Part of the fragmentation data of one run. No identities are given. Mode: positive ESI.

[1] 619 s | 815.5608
184.0732 9999 | 185.0765 685 | 812.6167 599 | 813.6184 406 | 815.5582 1271

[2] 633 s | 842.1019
99.0806 554 | 117.0889 833 | 157.1046 1225 | 175.1338 1213 | 184.0729 9999 | 185.0764 497 | 186.0767 566 | 186.1228 491 | 206.1403 504 | 215.1499 901 | 233.1759 578 | 273.1874 554 | 371.2397 522 | 389.2518 914 | 447.2900 1100 | 505.3417 1473 | 506.3418 497 | 547.4768 504 | 563.3746 2140 | 564.3925 566 | 577.5243 479 | 621.4192 964 | 655.5659 740 | 679.4577 1225 | 680.4637 615 | 681.4661 473 | 737.5061 1113 | 738.5011 547 | 795.5424 802 | 796.5359 628 | 838.0691 765 | 838.6314 1163 | 839.5526 479 | 839.6718 1306

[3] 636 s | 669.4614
667.4057 1902 | 669.4663 9999

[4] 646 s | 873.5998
99.0782 131 | 117.0901 295 | 157.1047 285 | 175.1300 326 | 186.1251 337 | 215.1449 225 | 273.1861 161 | 291.2140 140 | 389.2437 247 | 445.2769 132 | 447.2904 297 | 448.2928 146 | 503.3179 154 | 505.3365 306 | 506.3435 116 | 563.3779 377 | 621.3981 236 | 622.4164 123 | 633.5195 168 | 679.4590 489 | 680.4517 142 | 703.5891 469 | 704.5811 259 | 737.5033 247 | 738.4989 216 | 795.5469 371 | 853.5951 201 | 871.1169 123 | 873.6032 9999

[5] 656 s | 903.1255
115.0718 153 | 117.0889 291 | 157.1020 202 | 175.1320 124 | 186.1238 380 | 215.1440 245 | 244.1657 159 | 389.2519 177 | 447.2931 280 | 448.2888 124 | 505.3332 426 | 506.3481 186 | 563.3772 441 | 564.3838 185 | 621.4194 282 | 679.4590 439 | 680.4448 218 | 735.4789 131 | 737.5058 431 | 738.5042 208 | 795.5451 277 | 853.5804 208 | 854.5978 142 | 899.7548 123 | 900.6349 142 | 901.5190 126 | 901.6082 543 | 903.1247 9999

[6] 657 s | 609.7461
117.0921 285 | 175.1286 303 | 224.2387 613 | 236.2379 4897 | 237.2403 998 | 250.2519 1077 | 254.2471 1088 | 264.2692 2741 | 265.2745 296 | 282.2802 332 | 389.2514 396 | 409.2683 831 | 409.7661 328 | 438.2896 378 | 447.2899 574 | 505.3355 324 | 554.3757 303 | 563.3740 410 | 572.5789 271 | 590.5873 613 | 591.5827 335 | 609.7451 9999

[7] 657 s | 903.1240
87.0441 114 | 115.0728 117 | 117.0924 205 | 152.0700 145 | 157.1195 185 | 175.1332 390 | 186.1235 154 | 215.1502 158 | 233.1766 144 | 244.1663 111 | 389.2487 249 | 447.2943 252 | 505.3333 309 | 506.3286 111 | 563.3779 306 | 621.4235 373 | 622.4166 155 | 679.4564 265 | 680.4671 136 | 737.5031 476 | 738.4998 243 | 795.5388 183 | 796.5508 148 | 854.5969 182 | 899.7592 193 | 901.3944 144 | 901.5992 286 | 903.1235 9999

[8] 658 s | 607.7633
175.1360 997 | 236.2373 9999 | 237.2411 2922 | 250.2534 2497 | 252.2769 958 | 254.2428 1471 | 264.2679 3840 | 265.2721 1165 | 282.2807 2201 | 389.2502 997 | 409.2642 849 | 438.3022 780 | 563.3831 938 | 590.5851 1244 | 591.5916 770 | 605.4165 2132

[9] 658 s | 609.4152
236.2382 3253 | 237.2468 791 | 250.2511 500 | 254.2472 430 | 264.2661 1549 | 265.2717 627 | 389.2550 647 | 409.2687 406 | 438.2816 434 | 447.2908 709 | 505.3440 434 | 563.3723 512 | 590.5895 348 | 607.5270 311 | 609.4083 9999

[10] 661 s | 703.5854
184.0723 474 | 203.0547 372 | 355.2930 392 | 397.3310 880 | 411.3468 464 | 425.3670 551 | 433.3264 425 | 537.4858 377 | 603.5297 547 | 703.5820 9999

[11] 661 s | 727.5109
184.0725 1399 | 231.1843 511 | 339.2895 1033 | 425.3568 594 | 659.5267 517 | 685.4465 853 | 725.1453 691 | 727.5063 9999

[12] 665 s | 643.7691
489.3251 446 | 513.2619 469 | 640.4031 1308 | 641.4271 683 | 643.7675 9999

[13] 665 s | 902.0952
87.0433 304 | 115.0764 206 | 117.0907 194 | 152.0724 187 | 200.1197 281 | 272.0324 229 | 417.2485 265 | 475.2873 417 | 533.3226 562 | 591.3759 508 | 649.4179 620 | 707.4528 384 | 730.5924 281 | 765.4881 232 | 766.4969 302 | 823.5409 244 | 878.6028 227 | 879.0938 180 | 881.5864 321 | 898.7530 236 | 899.5506 260 | 899.6235 314 | 900.1225 225 | 902.0995 9999

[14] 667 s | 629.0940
331.2133 426 | 371.2439 278 | 380.2462 331 | 389.2487 485 | 409.2671 359 | 438.2824 355 | 447.2951 549 | 467.3096 489 | 505.3492 324 | 629.0930 9999

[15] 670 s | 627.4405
186.1185 2269 | 331.2086 2651 | 380.2471 3459 | 389.2482 2898 | 409.2686 5283 | 438.2926 3303 | 447.2928 7392 | 467.3126 3213 | 505.3336 4135 | 563.3759 4494 | 621.4279 2832 | 624.0367 9999 | 624.0826 1955 | 624.3926 3034 | 624.7436 1820 | 625.0402 3281

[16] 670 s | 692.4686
562.3701 475 | 679.4522 485 | 692.4670 9999

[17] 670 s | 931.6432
99.0810 167 | 117.0912 268 | 157.1108 338 | 175.1310 270 | 186.1257 191 | 215.1392 222 | 233.1762 301 | 389.2544 380 | 447.2896 244 | 505.3353 312 | 563.3789 239 | 564.3812 202 | 619.4017 178 | 621.4220 349 | 677.4462 250 | 679.4601 406 | 680.4590 259 | 704.5908 189 | 737.4934 364 | 795.5527 296 | 853.5996 358 | 854.6119 213 | 911.6296 171 | 929.1600 252 | 931.6425 9999

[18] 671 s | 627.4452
117.0918 3613 | 157.1232 3542 | 371.2391 2313 | 380.2426 2820 | 389.2445 5590 | 438.2886 2457 | 447.2988 6528 | 467.3079 2024 | 496.3305 2073 | 505.3450 2651 | 563.3740 3637 | 621.4235 3567 | 622.4167 1952 | 624.0322 9999 | 624.3887 1952 | 624.7520 2024 | 625.0353 2553 | 625.3896 2313

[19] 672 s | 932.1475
117.0915 302 | 175.1316 339 | 186.1225 313 | 215.1448 183 | 233.1731 202 | 389.2595 178 | 447.2931 341 | 505.3318 489 | 563.3738 268 | 621.4264 449 | 679.4507 423 | 680.4695 167 | 737.5010 447 | 738.5146 176 | 765.4960 176 | 795.5417 398 | 853.5844 288 | 929.6703 302 | 930.5149 198 | 930.6118 1970 | 932.1454 9999

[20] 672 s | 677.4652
395.2580 527 | 675.4521 1033 | 677.4569 9999

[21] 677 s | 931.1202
87.0449 495 | 117.0922 243 | 157.1046 333 | 157.1216 277 | 175.1344 336 | 184.0769 364 | 200.1225 336 | 475.2850 370 | 505.3425 258 | 591.3795 480 | 649.4080 336 | 704.5887 265 | 707.4559 386 | 765.5044 386 | 766.5007 358 | 823.5365 318 | 881.5959 395 | 907.6176 240 | 928.1411 355 | 928.6400 395 | 929.1517 262 | 931.1180 9999

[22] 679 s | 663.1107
381.3859 564 | 383.4005 596 | 409.2666 735 | 489.3239 495 | 661.4724 532 | 663.1146 9999

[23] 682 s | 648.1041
233.1756 233 | 264.2715 498 | 351.2260 243 | 380.2405 415 | 389.2475 353 | 438.2830 233 | 447.2953 439 | 467.3189 332 | 496.3243 261 | 505.3330 430 | 525.8592 307 | 563.3806 316 | 621.4248 249 | 645.4824 316 | 648.1072 9999

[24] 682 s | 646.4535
264.2649 8666 | 313.2006 4204 | 380.2500 6459 | 389.2523 9999 | 409.2683 4973 | 409.7775 4614 | 438.2873 8871 | 447.2929 4409 | 496.3263 5024 | 505.3378 4870 | 621.4236 8359 | 643.4256 5331

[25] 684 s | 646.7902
117.0896 5405 | 157.1212 3684 | 175.1315 5024 | 264.2669 5644 | 313.1903 3923 | 380.2452 5312 | 380.7434 3733 | 389.2458 6030 | 409.2667 9999 | 438.7971 3828 | 447.2899 8852 | 496.3224 4401 | 496.8279 4785 | 505.3296 5502 | 563.3741 4497 | 621.4232 5693 | 622.4113 3635 | 643.4501 4306 | 643.7659 8373

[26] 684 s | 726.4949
339.2865 532 | 447.2896 643 | 613.5277 500 | 685.4392 746 | 723.4875 617 | 726.4874 9999

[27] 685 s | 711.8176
482.3196 642 | 533.3455 711 | 621.4226 724 | 645.5450 1656 | 646.5497 607 | 663.4528 545 | 665.4510 538 | 711.8098 9999

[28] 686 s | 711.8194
621.4228 562 | 645.5530 1238 | 646.5469 752 | 711.8147 9999

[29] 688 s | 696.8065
117.0917 587 | 395.2519 502 | 467.3101 528 | 696.8027 9999

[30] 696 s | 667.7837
342.2189 314 | 438.2901 509 | 447.2950 314 | 467.3068 318 | 496.3325 382 | 652.4380 306 | 667.7875 9999

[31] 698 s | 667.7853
117.0914 258 | 380.2408 197 | 389.2590 253 | 409.2642 280 | 409.7658 195 | 423.2697 222 | 438.2868 475 | 475.2939 263 | 496.3256 285 | 505.3313 346 | 525.3513 205 | 533.3243 231 | 563.3755 231 | 591.3742 307 | 621.4167 253 | 651.4451 280 | 651.7852 215 | 652.0963 273 | 667.7870 9999

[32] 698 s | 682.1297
525.3498 865 | 679.4643 1309 | 680.4255 711 | 682.1278 9999

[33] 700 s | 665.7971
87.0456 6113 | 117.0913 4560 | 136.0624 5283 | 175.1334 7045 | 197.1068 4040 | 380.2474 9843 | 409.2675 9945 | 438.2843 8598 | 447.2952 9999 | 452.2893 4973 | 467.3080 7875 | 475.2792 6010 | 496.3384 5390 | 505.3373 9223 | 563.3754 4299 | 591.3815 4973 | 621.4199 5751 | 662.7703 6166 | 663.0986 6371

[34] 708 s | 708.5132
439.2070 841 | 495.2645 5571 | 496.2701 1671 | 497.2738 302 | 551.3279 8232 | 552.3329 3252 | 553.3395 496 | 607.3906 9999 | 608.3926 3767 | 609.3945 743 | 644.5984 456 | 663.4532 8144 | 664.4560 4004 | 665.4621 764 | 705.4618 302 | 708.5146 330

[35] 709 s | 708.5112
439.2011 1229 | 495.2669 7260 | 496.2674 2295 | 497.2711 424 | 551.3275 7992 | 552.3331 3139 | 553.3297 638 | 607.3926 9999 | 608.3976 3064 | 609.3978 663 | 644.6044 826 | 645.6140 390 | 663.4528 7802 | 664.4572 3962 | 665.4595 982 | 706.4764 604

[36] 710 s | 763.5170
101.0701 9594 | 102.0718 653 | 184.0726 9999 | 185.0755 2325 | 186.0774 597 | 575.5033 554 | 703.5857 609 | 760.6132 1692 | 761.5827 591 | 761.6264 1163

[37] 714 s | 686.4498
452.2909 419 | 496.3262 606 | 510.3245 601 | 621.4208 424 | 649.4105 612 | 679.4550 496 | 686.4487 9999

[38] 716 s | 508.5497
242.2851 140 | 256.2664 622 | 284.2951 309 | 508.5468 9999

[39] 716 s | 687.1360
233.1730 295 | 342.7233 321 | 380.2433 421 | 389.2469 298 | 438.2946 537 | 467.3050 384 | 467.8047 421 | 496.3151 410 | 563.3851 343 | 685.3177 321 | 685.4372 4517 | 687.1335 9999

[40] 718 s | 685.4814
117.0893 5399 | 389.2585 9999 | 438.2958 4375 | 467.3077 9999 | 496.3270 5059 | 525.3529 5343 | 525.8507 6024 | 679.4556 4545 | 682.1368 4434 | 682.4579 5739 | 682.8071 4434 | 683.4466 7555

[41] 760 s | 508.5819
256.2639 534 | 508.5821 9999

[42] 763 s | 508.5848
256.2639 516 | 508.5845 9999

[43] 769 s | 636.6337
252.2711 1059 | 264.2693 9999 | 265.2719 2076 | 282.2769 2092 | 618.6241 1094 | 619.6277 471

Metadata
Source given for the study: food metagenome
Instrument: maXis
Material: food and beverage
Extract: ethanol
Method: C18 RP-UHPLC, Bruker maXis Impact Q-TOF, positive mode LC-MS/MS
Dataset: Global Foodomics dataset 3500
